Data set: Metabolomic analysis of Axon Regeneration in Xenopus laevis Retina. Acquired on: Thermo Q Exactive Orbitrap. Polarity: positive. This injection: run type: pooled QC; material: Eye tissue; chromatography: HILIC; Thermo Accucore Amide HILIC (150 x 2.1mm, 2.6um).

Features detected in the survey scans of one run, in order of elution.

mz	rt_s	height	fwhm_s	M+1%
277.1035	123	3.8e5	4	-
132.1014	123	3.3e5	4	-
139.1224	123	3.3e5	6	7
228.2676	123	3.3e5	5	14
283.1737	123	3.1e5	4	-
453.2072	123	3.0e5	5	19
203.1745	123	2.9e5	4	-
155.1438	123	2.9e5	4	-
326.3765	123	2.6e5	6	-
273.1659	123	2.4e5	4	14
327.1994	123	2.4e5	4	-
233.0775	123	2.2e5	4	-
196.2051	123	2.0e5	6	-
160.1325	123	2.0e5	4	-
206.0818	123	2.0e5	5	-
277.1127	123	2.0e5	6	20
342.3349	123	1.7e5	4	-
318.2776	123	1.7e5	6	17
147.1202	123	1.7e5	4	-
497.2332	123	1.7e5	6	25
104.9922	123	1.6e5	4	-
393.1864	123	1.5e5	5	-
130.1586	123	1.5e5	6	-
270.2778	123	1.4e5	5	-
220.0893	123	1.4e5	5	-
437.2125	123	1.4e5	5	21
251.1841	123	1.4e5	5	-
242.2830	123	1.4e5	6	-
314.3038	123	1.3e5	6	-
333.1866	123	1.2e5	5	-
377.2126	123	1.1e5	5	-
296.2932	123	1.1e5	4	-
312.2881	123	1.1e5	5	-
348.3244	123	1.1e5	6	-
195.1483	123	1.0e5	6	-
173.1066	123	9.5e4	5	-
188.1636	123	9.4e4	4	-
218.1070	123	8.9e4	4	-
541.2593	123	8.9e4	6	22
597.3369	123	8.8e4	6	26
349.1606	123	8.8e4	5	19
172.9790	123	8.7e4	4	-
91.0543	123	8.6e4	6	-
258.2778	123	8.4e4	6	-
193.1804	123	8.4e4	4	-
150.1271	123	8.2e4	4	-
553.3105	123	8.1e4	5	24
493.3109	123	8.1e4	6	-
174.1481	123	8.1e4	4	-
271.2731	123	7.9e4	6	-
121.9741	123	7.7e4	4	-
587.2718	123	7.5e4	5	-
179.0629	123	7.4e4	5	-
414.3342	123	7.3e4	4	-
331.2073	123	7.2e4	5	-
368.3503	123	6.8e4	4	-
158.1533	123	6.8e4	6	-
481.2384	123	6.8e4	5	-
202.1792	123	6.7e4	5	-
207.0742	123	6.5e4	5	-
338.2591	123	6.5e4	6	-
129.1382	123	6.4e4	6	-
641.3629	123	6.2e4	6	42
291.2149	123	6.2e4	7	-
340.3193	123	6.2e4	6	-
509.2843	123	6.1e4	4	-
172.1688	123	6.1e4	4	-
421.2386	123	6.1e4	5	-
371.0905	123	6.1e4	6	31
119.0851	123	6.0e4	5	-
483.2459	123	5.9e4	6	-
449.2849	123	5.5e4	5	-
136.1115	123	5.5e4	4	-
313.1969	123	5.3e4	5	-
186.1844	123	5.2e4	9	-
240.9658	123	5.2e4	7	-
190.0853	123	5.1e4	5	-
543.2458	123	5.0e4	6	-
228.2312	123	4.8e4	6	-
155.1535	123	4.8e4	5	-
302.2828	123	4.8e4	5	-
254.2829	123	4.6e4	11	-
330.3137	123	4.6e4	5	-
272.2934	123	4.2e4	5	-
219.0940	123	4.1e4	5	-
581.3631	123	3.9e4	6	-
280.1895	123	3.8e4	6	-
230.2467	123	3.8e4	6	-
242.2466	123	3.5e4	6	-
289.1606	123	3.5e4	7	-
276.2675	123	3.4e4	6	-
200.2363	123	3.3e4	5	-
569.3118	123	3.2e4	15	-
499.2194	123	3.2e4	9	-
525.2645	123	3.1e4	6	-
126.1273	123	3.0e4	11	-
398.2394	123	3.0e4	10	-
87.1000	127	1.4e5	4	-
103.0947	127	9.0e4	4	-
576.4080	133	3.6e5	7	26
532.3819	133	3.4e5	6	32
365.1554	133	3.2e5	13	16
409.1814	133	3.1e5	6	16
566.3429	133	2.9e5	6	35
620.4340	133	2.8e5	7	32
87.0919	133	2.8e5	6	-
81.0450	133	2.7e5	5	-
488.3558	133	2.6e5	6	26
95.0605	133	2.5e5	5	-
610.3689	133	2.5e5	7	29
69.0452	133	2.4e5	6	-
453.2074	133	2.4e5	6	-
87.1000	133	2.1e5	5	-
608.3824	133	2.1e5	22	21
654.3949	133	2.1e5	6	33
664.4601	133	2.0e5	6	31
388.3918	133	2.0e5	5	27
522.3169	133	2.0e5	9	25
284.3232	133	1.9e5	6	-
698.4209	133	1.8e5	6	37
284.3377	133	1.8e5	5	-
460.2669	133	1.4e5	5	33
646.3979	133	1.3e5	5	-
497.2335	133	1.3e5	10	-
326.2158	133	1.3e5	12	-
444.3298	133	1.3e5	9	27
708.4861	133	1.2e5	6	-
483.1632	133	1.2e5	6	-
119.0851	133	1.2e5	6	-
308.2418	133	1.2e5	6	-
652.4085	133	1.1e5	10	30
104.1087	133	1.1e5	5	-
437.2127	133	1.1e5	5	-
97.0761	133	1.1e5	5	-
329.2347	133	1.1e5	5	-
285.3268	133	1.1e5	7	-
103.0947	133	1.1e5	5	-
268.2105	133	1.1e5	5	-
493.3112	133	1.1e5	8	25
421.3152	133	1.0e5	5	35
742.4472	133	1.0e5	6	29
553.3111	133	1.0e5	5	-
84.0640	133	9.9e4	5	-
234.2035	133	9.8e4	7	-
264.0909	133	9.7e4	17	-
342.2623	133	9.7e4	6	-
478.2908	133	9.4e4	10	47
284.3188	133	9.3e4	6	-
132.0028	133	9.2e4	9	-
690.4240	133	9.1e4	10	-
244.1896	133	9.0e4	13	-
296.2418	133	8.7e4	5	-
82.0529	133	8.6e4	8	-
541.2596	133	8.6e4	7	-
527.2722	133	8.4e4	6	-
472.3611	133	8.4e4	5	-
327.3800	133	8.4e4	6	-
696.4347	133	8.2e4	5	-
332.3395	133	7.9e4	6	-
377.2127	133	7.7e4	15	-
537.3371	133	7.0e4	9	-
262.1328	133	6.6e4	12	-
516.3873	133	6.4e4	5	-
581.3633	133	6.3e4	7	-
585.2855	133	6.3e4	5	-
481.2388	133	6.3e4	5	-
104.1045	133	6.3e4	5	-
434.2648	133	6.2e4	7	-
786.4731	133	6.1e4	8	40
719.3503	133	6.1e4	6	-
104.1052	133	6.0e4	4	-
387.0851	133	6.0e4	13	-
483.2459	133	5.9e4	13	-
685.3892	133	5.8e4	5	-
331.2073	133	5.8e4	16	-
115.1228	133	5.8e4	5	-
121.9740	133	5.6e4	15	-
97.0397	133	5.4e4	5	-
438.3771	133	5.4e4	5	-
394.3510	133	5.3e4	6	-
213.1516	133	5.2e4	9	-
509.2844	133	5.0e4	8	-
449.3465	133	5.0e4	5	-
378.1963	133	4.9e4	7	-
615.3240	133	4.8e4	6	-
400.3039	133	4.8e4	10	-
557.1768	133	4.7e4	9	-
495.0879	133	4.7e4	6	-
429.3706	133	4.7e4	13	-
350.1646	133	4.6e4	6	-
102.0550	133	4.5e4	5	-
90.0915	133	4.4e4	11	-
358.2569	133	4.4e4	6	-
332.3180	133	4.3e4	12	-
462.2959	133	4.3e4	5	-
474.2894	133	4.3e4	10	-
272.2933	133	4.2e4	13	-
405.0515	133	4.2e4	5	-
734.4500	133	4.2e4	10	-
598.3407	133	4.2e4	6	-
